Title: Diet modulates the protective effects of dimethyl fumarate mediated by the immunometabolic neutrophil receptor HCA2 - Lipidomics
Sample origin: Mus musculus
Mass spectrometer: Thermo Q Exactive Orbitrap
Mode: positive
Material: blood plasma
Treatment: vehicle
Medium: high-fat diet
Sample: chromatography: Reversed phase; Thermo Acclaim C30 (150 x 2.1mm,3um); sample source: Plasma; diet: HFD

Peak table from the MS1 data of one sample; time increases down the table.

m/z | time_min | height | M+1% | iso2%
737.695 | 21.88 | 4.5e6 | - | -
273.257 | 21.88 | 3.7e6 | - | -
257.226 | 21.88 | 3.3e6 | - | -
942.885 | 21.88 | 2.8e6 | 79 | -
1280.215 | 21.88 | 2.0e6 | - | -
869.791 | 21.88 | 1.4e6 | - | -
1011.914 | 21.88 | 1.2e6 | - | -
890.853 | 21.93 | 9.0e6 | 82 | -
916.868 | 21.93 | 7.8e6 | 74 | -
1299.254 | 21.93 | 7.6e6 | - | -
993.936 | 21.93 | 7.0e6 | 82 | 38
617.586 | 21.93 | 5.2e6 | 35 | -
2597.424 | 21.93 | 2.1e6 | - | -
998.912 | 21.93 | 1.9e6 | 61 | -
2608.435 | 21.93 | 1.5e6 | - | -
921.824 | 21.93 | 1.4e6 | - | -
1157.042 | 21.93 | 8.6e5 | - | -
653.617 | 21.93 | 8.1e5 | - | -
682.648 | 21.97 | 6.2e6 | 50 | -
1929.794 | 21.97 | 5.5e6 | 157 | -
647.574 | 21.97 | 5.4e6 | 45 | -
746.680 | 21.97 | 5.0e6 | 55 | -
939.834 | 21.97 | 3.9e6 | 65 | 14
895.809 | 21.97 | 2.7e6 | 61 | -
1033.967 | 21.97 | 2.6e6 | 85 | -
1342.299 | 21.97 | 2.2e6 | - | -
846.827 | 21.97 | 2.1e6 | - | -
1942.803 | 21.97 | 1.8e6 | - | -
751.636 | 21.97 | 1.5e6 | - | -
968.845 | 21.97 | 1.4e6 | 93 | -
551.504 | 21.97 | 6.0e5 | - | -
948.845 | 21.97 | 3.5e5 | - | -
902.815 | 22.02 | 1.1e7 | 51 | -
872.770 | 22.02 | 1.1e7 | 63 | -
1291.206 | 22.02 | 1.0e7 | 84 | -
896.770 | 22.02 | 7.8e6 | - | -
965.850 | 22.02 | 7.7e6 | 67 | -
1906.806 | 22.02 | 6.4e6 | 82 | -
695.574 | 22.02 | 6.2e6 | 52 | -
991.866 | 22.02 | 6.2e6 | - | -
1312.190 | 22.02 | 6.2e6 | 93 | 46
848.770 | 22.02 | 4.5e6 | 66 | -
924.801 | 22.02 | 4.4e6 | - | -
1936.766 | 22.02 | 4.2e6 | 178 | 101
1316.212 | 22.02 | 4.1e6 | - | -
1341.217 | 22.02 | 3.9e6 | - | -
1338.203 | 22.02 | 3.5e6 | 125 | 84
1265.196 | 22.02 | 2.9e6 | 53 | -
1962.778 | 22.02 | 2.9e6 | 147 | 105
879.741 | 22.02 | 2.9e6 | - | -
1315.283 | 22.02 | 2.6e6 | - | -
829.798 | 22.02 | 2.6e6 | - | -
1290.208 | 22.02 | 2.4e6 | - | -
687.604 | 22.02 | 2.3e6 | 63 | -
663.454 | 22.02 | 2.0e6 | - | -
1916.794 | 22.02 | 1.3e6 | - | -
1297.163 | 22.02 | 1.3e6 | - | -
1323.177 | 22.02 | 9.7e5 | - | -
949.803 | 22.02 | 6.8e5 | - | -
429.372 | 22.02 | 6.0e5 | - | -
1038.940 | 22.02 | 5.9e5 | - | -
1348.266 | 22.06 | 4.2e6 | - | -
1286.176 | 22.06 | 3.9e6 | 100 | 52
1012.926 | 22.06 | 3.8e6 | 80 | -
397.383 | 22.06 | 3.6e6 | - | -
1911.761 | 22.06 | 3.4e6 | 78 | -
860.843 | 22.06 | 3.3e6 | 67 | -
1977.793 | 22.06 | 2.0e6 | 74 | -
656.634 | 22.06 | 1.5e6 | - | -
886.860 | 22.06 | 1.2e6 | - | -
969.904 | 22.06 | 1.2e6 | - | -
974.912 | 22.11 | 4.8e6 | 69 | -
948.896 | 22.11 | 4.6e6 | 65 | -
922.880 | 22.11 | 2.9e6 | 66 | -
1000.927 | 22.11 | 2.8e6 | 78 | -
645.618 | 22.11 | 2.8e6 | 50 | -
834.828 | 22.11 | 2.8e6 | 60 | -
970.917 | 22.11 | 2.1e6 | 60 | -
808.813 | 22.11 | 9.7e5 | - | -
901.860 | 22.11 | 6.4e5 | - | -
593.588 | 22.17 | 7.7e6 | 43 | 9
619.603 | 22.17 | 7.4e6 | 48 | -
918.887 | 22.17 | 7.4e6 | 64 | 23
892.871 | 22.17 | 7.3e6 | 66 | 22
944.902 | 22.17 | 5.7e6 | 69 | -
897.826 | 22.17 | 5.1e6 | 60 | -
923.842 | 22.17 | 4.2e6 | 68 | -
949.857 | 22.17 | 2.6e6 | 70 | -
979.868 | 22.17 | 8.5e5 | 72 | -
975.872 | 22.17 | 7.8e5 | - | -
927.877 | 22.17 | 5.8e5 | 71 | -
945.850 | 22.17 | 4.3e5 | - | -
701.621 | 22.21 | 1.4e6 | 52 | -
848.844 | 22.21 | 1.2e6 | 60 | -
689.645 | 22.21 | 1.0e6 | - | -
874.858 | 22.21 | 9.4e5 | - | -
1375.298 | 22.21 | 7.8e5 | - | -
853.801 | 22.21 | 6.5e5 | - | -
822.829 | 22.21 | 5.3e5 | 59 | -
2005.835 | 22.21 | 4.3e5 | - | -
880.822 | 22.21 | 3.2e5 | - | -
823.516 | 22.21 | 2.5e5 | - | -
1014.944 | 22.26 | 4.9e6 | 69 | -
993.883 | 22.26 | 4.6e6 | 60 | 21
967.868 | 22.26 | 4.4e6 | - | -
937.900 | 22.26 | 4.0e6 | 31 | -
1349.281 | 22.26 | 3.7e6 | 97 | 55
1354.237 | 22.26 | 2.5e6 | 103 | 52
941.853 | 22.26 | 1.3e6 | 60 | -
1019.899 | 22.26 | 1.1e6 | 65 | -
2006.847 | 22.26 | 1.0e6 | 127 | 99
2001.906 | 22.26 | 6.0e5 | - | -
633.617 | 22.26 | 4.2e5 | - | -
1368.254 | 22.26 | 2.1e5 | 128 | -
670.651 | 22.31 | 7.0e6 | 46 | -
1306.243 | 22.31 | 6.5e6 | - | -
675.606 | 22.31 | 3.4e6 | 53 | -
1974.877 | 22.31 | 1.5e6 | - | -
1979.813 | 22.31 | 1.4e6 | - | -
1948.858 | 22.31 | 1.1e6 | - | -
906.887 | 22.31 | 7.3e5 | - | -
932.903 | 22.31 | 5.8e5 | 77 | -
996.934 | 22.31 | 5.3e5 | 66 | -
1348.191 | 22.31 | 5.0e5 | 98 | 84
1041.963 | 22.31 | 4.8e5 | - | -
958.919 | 22.31 | 4.3e5 | 81 | -
589.593 | 22.31 | 3.4e5 | - | -
893.831 | 22.31 | 3.0e5 | 71 | -
946.791 | 22.31 | 2.7e5 | - | -
549.543 | 22.31 | 2.7e5 | - | -
1364.298 | 22.31 | 2.6e5 | - | -
925.808 | 22.31 | 2.6e5 | - | -
608.606 | 22.31 | 2.5e5 | - | -
937.858 | 22.31 | 2.5e5 | - | -
338.343 | 22.31 | 2.3e5 | - | -
1001.888 | 22.31 | 2.0e5 | - | -
870.760 | 22.31 | 1.9e5 | - | -
1264.194 | 22.36 | 5.1e6 | - | -
976.929 | 22.36 | 2.0e6 | 58 | -
950.914 | 22.36 | 1.6e6 | 63 | 26
862.861 | 22.36 | 1.3e6 | 61 | 22
1002.945 | 22.36 | 1.3e6 | 74 | -
673.652 | 22.36 | 1.0e6 | 47 | -
888.877 | 22.36 | 8.0e5 | 68 | -
1268.146 | 22.36 | 5.7e5 | 94 | 39
867.815 | 22.36 | 5.2e5 | 56 | -
946.862 | 22.36 | 4.2e5 | - | -
1996.859 | 22.36 | 4.0e5 | 59 | -
1989.898 | 22.36 | 2.7e5 | 129 | -
1092.991 | 22.36 | 1.9e5 | 71 | -
946.921 | 22.40 | 2.9e6 | 69 | 25
647.636 | 22.40 | 2.7e6 | 47 | -
836.842 | 22.40 | 5.2e5 | 69 | -
920.848 | 22.40 | 5.1e5 | 40 | -
1028.960 | 22.40 | 4.4e5 | 71 | -
1214.001 | 22.40 | 4.1e5 | - | -
955.867 | 22.40 | 4.1e5 | 63 | -
1994.852 | 22.40 | 4.0e5 | - | -
981.884 | 22.40 | 3.7e5 | - | -
841.801 | 22.40 | 2.7e5 | - | -
1007.901 | 22.40 | 2.6e5 | 79 | -
920.905 | 22.44 | 3.8e6 | 66 | 24
925.860 | 22.44 | 2.7e6 | 62 | -
972.936 | 22.44 | 1.8e6 | 67 | 26
977.891 | 22.44 | 8.1e5 | 79 | -
675.667 | 22.44 | 6.0e5 | 45 | -
621.621 | 22.48 | 2.9e6 | 46 | 12
951.876 | 22.48 | 1.7e6 | 68 | 22
894.891 | 22.48 | 1.6e6 | 66 | 22
899.846 | 22.48 | 1.4e6 | 62 | 19
649.652 | 22.48 | 9.6e5 | 45 | -
1068.996 | 22.48 | 6.4e5 | 81 | -
316.188 | 22.48 | 4.5e5 | 19 | -
876.875 | 22.48 | 2.7e5 | 56 | -
902.891 | 22.48 | 1.9e5 | - | -
1073.952 | 22.48 | 1.8e5 | 75 | -
991.952 | 22.51 | 2.2e6 | 37 | -
1095.012 | 22.51 | 1.2e6 | 82 | -
995.904 | 22.51 | 9.2e5 | 63 | 24
1042.980 | 22.51 | 6.8e5 | 77 | -
651.612 | 22.51 | 2.2e5 | 47 | -
1047.935 | 22.51 | 2.1e5 | 70 | -
1016.965 | 22.54 | 2.0e6 | 70 | 26
1021.920 | 22.54 | 7.0e5 | 67 | 23
966.940 | 22.54 | 3.4e5 | 24 | -
1099.968 | 22.54 | 3.4e5 | 77 | -
970.892 | 22.54 | 3.2e5 | 34 | 77
960.940 | 22.54 | 1.8e5 | 66 | -
939.879 | 22.60 | 2.6e5 | 58 | -
934.923 | 22.60 | 2.6e5 | 75 | -
635.638 | 22.60 | 2.1e5 | 46 | -
1331.260 | 22.63 | 1.6e6 | 107 | 55
1336.213 | 22.63 | 4.1e5 | 108 | 59
1083.014 | 22.63 | 3.7e5 | 79 | -
913.864 | 22.63 | 1.8e5 | 72 | -
1121.029 | 22.66 | 3.2e5 | 69 | -
1004.964 | 22.66 | 3.1e5 | 63 | -
1056.997 | 22.66 | 2.8e5 | 75 | -
890.897 | 22.66 | 1.9e5 | 66 | -
1109.029 | 22.68 | 4.6e5 | 73 | -
978.949 | 22.68 | 3.8e5 | 61 | 22
1030.980 | 22.68 | 2.7e5 | 69 | -
1147.044 | 22.71 | 3.8e5 | 74 | -
1000.969 | 22.71 | 2.4e5 | 71 | -
675.669 | 22.73 | 7.0e5 | 49 | -
948.883 | 22.73 | 2.6e5 | 58 | -
651.612 | 22.73 | 1.8e5 | - | -
948.938 | 22.75 | 1.3e6 | 67 | 23
953.893 | 22.75 | 1.1e6 | 67 | 23
979.909 | 22.75 | 5.0e5 | 70 | -
1101.983 | 22.75 | 4.7e5 | 87 | 32
1097.028 | 22.78 | 1.3e6 | 84 | 34
649.654 | 22.78 | 1.0e6 | 49 | 10
1071.012 | 22.78 | 8.0e5 | 78 | 28
927.877 | 22.78 | 7.5e5 | 62 | 19
974.954 | 22.78 | 7.5e5 | 69 | 26
922.922 | 22.78 | 7.4e5 | 63 | 22
1075.967 | 22.78 | 2.7e5 | 75 | 25
677.684 | 22.78 | 2.5e5 | 49 | -
1123.044 | 22.82 | 1.0e6 | 83 | 33
1018.981 | 22.82 | 6.3e5 | 66 | 28
1127.999 | 22.82 | 3.8e5 | 75 | -
1023.935 | 22.82 | 2.0e5 | 84 | -
1044.996 | 22.85 | 7.6e5 | 69 | 28
992.964 | 22.85 | 6.2e5 | 70 | 24
1049.952 | 22.85 | 2.5e5 | 71 | 24
997.920 | 22.85 | 2.0e5 | 79 | 28
1399.322 | 22.91 | 2.7e5 | 104 | 55
1059.011 | 22.91 | 2.1e5 | 74 | -
1111.044 | 22.94 | 6.7e5 | 80 | 33
1085.028 | 22.94 | 3.8e5 | 72 | -
1116.000 | 22.94 | 2.2e5 | 88 | -
1149.060 | 22.96 | 3.3e5 | 74 | -
904.750 | 22.96 | 2.2e5 | - | -
981.924 | 23.05 | 3.3e5 | 73 | 23
1077.983 | 23.05 | 2.1e5 | 68 | 25
1125.059 | 23.08 | 1.6e6 | 77 | 34
1130.014 | 23.08 | 5.7e5 | 79 | 32
1073.027 | 23.08 | 5.0e5 | 78 | 33
976.969 | 23.08 | 3.6e5 | 70 | 29
1099.043 | 23.10 | 1.1e6 | 81 | 35
1103.998 | 23.10 | 4.0e5 | 73 | 33
677.685 | 23.10 | 3.1e5 | 51 | -
950.953 | 23.13 | 3.2e5 | 65 | 25
955.907 | 23.13 | 3.1e5 | 67 | 24
1151.073 | 23.15 | 3.1e5 | 81 | -
1047.011 | 23.15 | 2.9e5 | 73 | 28
1020.995 | 23.18 | 5.4e5 | 69 | 26
1025.950 | 23.18 | 2.1e5 | 72 | 25
1113.058 | 23.21 | 3.4e5 | 83 | 36
1087.043 | 23.23 | 2.4e5 | 77 | 31
1127.074 | 23.36 | 7.2e5 | 76 | 34
1132.029 | 23.36 | 3.0e5 | 79 | 33
1101.058 | 23.38 | 5.4e5 | 82 | 32
1153.089 | 23.41 | 3.8e5 | 77 | 36
1106.014 | 23.41 | 2.4e5 | 78 | 29
1155.104 | 23.72 | 2.1e5 | 83 | 33
874.788 | 24.13 | 1.9e6 | 58 | -
898.788 | 24.13 | 1.5e6 | 62 | -
695.576 | 24.13 | 1.3e6 | 56 | -
872.773 | 24.13 | 9.3e5 | 68 | -
901.807 | 24.13 | 8.9e5 | - | -
896.771 | 24.13 | 6.5e5 | 63 | -
924.800 | 24.13 | 4.3e5 | 53 | -
922.788 | 24.13 | 3.0e5 | - | -
846.757 | 24.13 | 2.9e5 | 60 | -
829.800 | 24.13 | 2.0e5 | - | -
369.352 | 25.04 | 3.0e6 | 32 | -
874.786 | 25.04 | 2.5e6 | 61 | -
690.619 | 25.04 | 2.4e6 | 52 | 14
900.802 | 25.04 | 2.3e6 | 55 | -
876.801 | 25.04 | 2.1e6 | 55 | 20
902.817 | 25.04 | 1.9e6 | 60 | -
898.786 | 25.04 | 1.9e6 | 63 | -
695.574 | 25.04 | 1.8e6 | 50 | 14
872.771 | 25.04 | 1.3e6 | 57 | -
666.619 | 25.04 | 9.8e5 | 54 | 18
896.770 | 25.04 | 9.5e5 | 61 | -
671.574 | 25.04 | 7.7e5 | 44 | 23
926.817 | 25.04 | 7.5e5 | - | -
879.742 | 25.04 | 7.1e5 | 49 | -
848.771 | 25.04 | 5.8e5 | 60 | -
928.834 | 25.04 | 5.7e5 | 64 | -
881.757 | 25.04 | 5.6e5 | 58 | -
903.743 | 25.04 | 5.5e5 | 48 | -
905.758 | 25.04 | 4.8e5 | 76 | -
758.570 | 25.04 | 4.6e5 | 52 | 22
846.755 | 25.04 | 4.6e5 | 44 | -
786.602 | 25.04 | 4.1e5 | 45 | 27
877.727 | 25.04 | 3.8e5 | 47 | -
850.785 | 25.04 | 3.7e5 | 51 | 14
930.848 | 25.04 | 3.5e5 | - | -
901.729 | 25.04 | 3.1e5 | 43 | -
782.570 | 25.04 | 2.6e5 | 53 | -
1322.171 | 25.04 | 2.3e5 | - | -
829.799 | 25.04 | 2.3e5 | - | -
603.534 | 25.04 | 2.3e5 | 38 | -
577.520 | 25.04 | 2.3e5 | 34 | -
830.804 | 25.04 | 2.2e5 | - | -
813.687 | 25.04 | 2.1e5 | - | -
601.519 | 25.04 | 2.0e5 | - | -
810.601 | 25.04 | 1.9e5 | 55 | -
548.505 | 25.04 | 1.9e5 | 30 | -
853.726 | 25.04 | 1.9e5 | 50 | -
1501.420 | 25.36 | 3.3e5 | 117 | 71
369.352 | 25.39 | 1.3e6 | - | -
690.619 | 25.39 | 1.0e6 | 51 | 14
874.787 | 25.39 | 8.4e5 | 60 | -
900.803 | 25.39 | 7.2e5 | 57 | -
898.788 | 25.39 | 6.5e5 | 61 | -
666.619 | 25.39 | 4.3e5 | 52 | 13
872.772 | 25.39 | 4.3e5 | 62 | -
896.769 | 25.39 | 3.2e5 | 60 | -
874.787 | 25.67 | 7.3e5 | 59 | -
902.818 | 25.67 | 7.0e5 | 62 | -
900.803 | 25.67 | 6.8e5 | 57 | -
876.802 | 25.67 | 6.4e5 | 51 | 22
690.620 | 25.67 | 6.0e5 | 53 | 14
898.788 | 25.67 | 5.4e5 | 60 | -
872.772 | 25.67 | 3.6e5 | 56 | -
926.819 | 25.67 | 2.9e5 | - | -
928.833 | 25.67 | 2.5e5 | - | -
896.769 | 25.67 | 2.4e5 | 68 | -
1529.452 | 25.88 | 2.4e5 | 128 | 77
695.575 | 28.22 | 5.2e5 | 53 | 13
874.787 | 28.22 | 5.0e5 | 62 | -
900.804 | 28.22 | 4.4e5 | 58 | -
898.788 | 28.22 | 3.8e5 | 60 | -
671.575 | 28.22 | 2.8e5 | 43 | -
872.772 | 28.22 | 2.5e5 | 56 | -
879.743 | 28.22 | 2.4e5 | 56 | -
903.743 | 28.22 | 1.9e5 | 60 | -
874.786 | 31.73 | 2.9e5 | 60 | -
695.574 | 31.73 | 2.6e5 | 55 | -
900.802 | 31.73 | 2.6e5 | 46 | -
898.787 | 31.73 | 2.2e5 | 52 | -
879.741 | 31.73 | 1.8e5 | 70 | -
874.785 | 32.65 | 2.9e5 | 55 | -
695.573 | 32.65 | 2.8e5 | 44 | -
898.787 | 32.65 | 2.4e5 | 59 | -
786.600 | 32.65 | 2.3e5 | 49 | 26
900.801 | 32.65 | 2.1e5 | 70 | -
879.740 | 32.65 | 2.0e5 | 58 | -
369.351 | 32.89 | 4.7e5 | - | -
874.785 | 32.89 | 4.4e5 | 63 | -
900.802 | 32.89 | 3.6e5 | 64 | -
876.800 | 32.89 | 3.5e5 | 48 | -
898.787 | 32.89 | 3.4e5 | 59 | -
690.618 | 32.89 | 3.1e5 | - | -
695.573 | 32.89 | 2.9e5 | 57 | -
872.770 | 32.89 | 2.4e5 | - | -
874.785 | 33.21 | 3.5e5 | 57 | -
900.802 | 33.21 | 2.9e5 | 63 | -
876.800 | 33.21 | 2.8e5 | 58 | -
695.573 | 33.21 | 2.7e5 | 45 | -
898.786 | 33.21 | 2.6e5 | 58 | -
879.740 | 33.21 | 2.4e5 | - | -
881.757 | 33.21 | 1.8e5 | 56 | -
874.785 | 34.41 | 3.1e5 | 56 | -
695.573 | 34.41 | 2.8e5 | - | -
900.801 | 34.41 | 2.7e5 | 56 | -
876.800 | 34.41 | 2.5e5 | - | -
898.787 | 34.41 | 2.3e5 | - | -
876.800 | 34.74 | 2.3e5 | 54 | -
879.740 | 34.74 | 2.1e5 | - | -
695.573 | 34.74 | 2.1e5 | 51 | -
898.788 | 34.74 | 1.9e5 | 56 | -
874.785 | 34.76 | 2.9e5 | 52 | -
900.802 | 34.76 | 2.5e5 | 56 | -
874.784 | 35.07 | 1.1e6 | 59 | -
900.799 | 35.07 | 9.7e5 | 59 | -
898.784 | 35.07 | 8.8e5 | 60 | -
876.798 | 35.07 | 8.5e5 | 51 | 21
695.572 | 35.07 | 8.2e5 | - | -
902.815 | 35.07 | 7.5e5 | 60 | -
369.350 | 35.07 | 6.9e5 | - | -
872.768 | 35.07 | 5.7e5 | - | -
879.739 | 35.07 | 4.7e5 | - | -
905.754 | 35.07 | 3.8e5 | 58 | -
903.739 | 35.07 | 3.8e5 | - | -
881.754 | 35.07 | 3.5e5 | 52 | -
848.768 | 35.07 | 2.5e5 | - | -
786.599 | 35.07 | 2.1e5 | 53 | -
465.449 | 35.07 | 1.8e5 | 33 | -
465.467 | 35.39 | 2.0e5 | - | -
520.527 | 35.92 | 2.7e5 | - | -
580.584 | 36.14 | 3.5e5 | - | -
636.647 | 36.23 | 2.4e5 | - | -
524.522 | 36.41 | 4.4e5 | - | -
464.464 | 36.49 | 5.7e5 | - | -
552.553 | 36.52 | 5.4e5 | 40 | 8
492.496 | 36.52 | 5.2e5 | 39 | -
608.616 | 36.52 | 3.1e5 | - | -
525.525 | 36.52 | 1.9e5 | 18 | -
664.678 | 36.56 | 1.9e5 | - | -
634.874 | 36.74 | 9.5e5 | 8 | -
852.852 | 36.74 | 9.5e5 | 12 | -
920.840 | 36.74 | 9.4e5 | 14 | -
256.299 | 36.74 | 9.2e5 | 19 | -
988.827 | 36.74 | 9.1e5 | 14 | -
